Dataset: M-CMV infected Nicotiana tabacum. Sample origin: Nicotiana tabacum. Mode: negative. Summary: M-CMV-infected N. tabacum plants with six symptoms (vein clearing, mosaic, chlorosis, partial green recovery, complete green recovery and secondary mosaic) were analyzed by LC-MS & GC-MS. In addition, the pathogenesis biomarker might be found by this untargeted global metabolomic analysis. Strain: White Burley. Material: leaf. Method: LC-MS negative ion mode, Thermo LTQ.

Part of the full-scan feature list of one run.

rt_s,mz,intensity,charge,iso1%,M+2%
337,768.7,1.3e3,-,-,-
338,740.7,5.6e3,-,-,-
338,952.8,5.0e3,-,-,-
338,311.5,4.2e3,-,-,-
338,867.8,3.9e3,-,-,-
338,263.4,3.7e3,-,-,-
338,838.6,3.1e3,-,-,-
338,482.8,2.1e3,-,-,-
338,702.5,1.9e3,-,-,-
338,877.7,1.7e3,-,-,-
338,280.5,4.8e3,-,-,-
338,843.5,4.7e3,-,-,-
338,499.4,4.0e3,1,50,-
338,483.4,3.9e3,-,-,-
338,806.4,3.6e3,-,-,-
338,407.5,2.9e3,-,-,-
338,863.6,2.8e3,-,-,-
338,881.7,2.1e3,-,-,-
339,816.6,4.7e3,-,-,-
339,477.5,4.7e3,-,-,-
339,113.0,3.7e3,-,-,-
339,854.5,3.5e3,1,78,-
339,443.5,3.3e3,-,-,-
339,850.7,2.1e3,1,71,-
339,264.4,1.6e3,-,-,-
339,479.4,1.5e3,-,-,-
339,982.7,1.3e3,-,-,-
339,956.5,3.6e3,-,-,-
339,307.4,3.2e3,-,-,-
339,733.7,2.6e3,-,-,-
339,421.6,2.0e3,-,-,-
339,607.5,1.7e3,-,-,-
339,780.5,1.7e3,-,-,-
339,132.2,1.3e3,-,-,-
339,728.8,1.3e3,-,-,-
340,830.4,5.1e3,-,-,-
340,954.6,5.0e3,-,-,-
340,485.5,3.9e3,-,-,-
340,489.3,3.8e3,-,-,-
340,663.7,3.7e3,-,-,-
